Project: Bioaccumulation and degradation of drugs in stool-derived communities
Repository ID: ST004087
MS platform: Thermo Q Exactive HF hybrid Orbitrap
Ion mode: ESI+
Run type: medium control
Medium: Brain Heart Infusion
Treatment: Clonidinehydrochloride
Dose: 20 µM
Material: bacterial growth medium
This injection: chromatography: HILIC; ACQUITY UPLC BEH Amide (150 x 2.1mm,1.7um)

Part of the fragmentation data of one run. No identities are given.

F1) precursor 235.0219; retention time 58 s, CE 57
[59.0609,6]
[69.0452,6]
[126.9953,8]
[136.9547,9]
[137.9581,6]
[163.9657,5]
[164.9699,10]
[206.0840,9]
[217.9956,12]
[235.0217,1000]

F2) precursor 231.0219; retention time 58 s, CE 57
[69.0454,441]
[124.9981,473]
[132.9608,467]
[160.9755,591]
[214.0007,1000]

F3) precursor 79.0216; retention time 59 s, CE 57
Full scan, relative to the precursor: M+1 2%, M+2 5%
[61.0112,241]
[62.0191,66]
[63.9983,1000]
[79.0217,939]

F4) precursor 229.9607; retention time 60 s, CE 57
[59.0608,460]
[69.0453,601]
[108.9841,473]
[123.9954,687]
[132.9608,980]
[151.0184,273]
[159.9716,788]
[164.0009,297]
[171.9714,410]
[172.9667,507]
[186.9825,542]
[212.9976,1000]

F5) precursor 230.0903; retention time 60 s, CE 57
[59.0609,305]
[69.0450,435]
[108.9841,408]
[123.9946,713]
[132.9606,540]
[159.9717,719]
[164.0004,344]
[171.9717,457]
[172.9667,390]
[186.9822,367]
[194.0477,339]
[212.9981,1000]

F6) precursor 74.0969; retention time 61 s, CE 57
[56.0500,22]
[57.0341,8]
[57.0704,26]
[74.0969,1000]

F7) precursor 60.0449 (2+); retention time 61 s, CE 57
[60.0450,1000]
[67.1631,5]
[67.4841,5]
[85.1142,6]
[104.9241,7]
[120.4161,5]

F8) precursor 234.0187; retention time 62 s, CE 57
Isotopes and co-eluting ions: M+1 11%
[69.0451,7]
[110.9812,6]
[125.9922,12]
[136.9547,10]
[163.9659,15]
[175.9659,6]
[176.9613,6]
[190.9754,6]
[196.0453,5]
[216.9919,17]
[234.0187,1000]

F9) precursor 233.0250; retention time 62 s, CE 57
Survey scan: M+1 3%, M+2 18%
[134.9576,5]
[162.9726,11]
[215.9987,15]
[233.0248,1000]

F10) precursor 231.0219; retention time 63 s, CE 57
[124.9983,422]
[160.9749,406]
[187.9859,336]
[214.0011,1000]

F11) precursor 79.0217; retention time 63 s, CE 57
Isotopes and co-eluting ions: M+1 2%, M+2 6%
[61.0112,231]
[62.0191,70]
[63.9983,1000]
[79.0217,977]

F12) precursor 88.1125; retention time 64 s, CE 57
[70.0658,69]
[88.1125,1000]
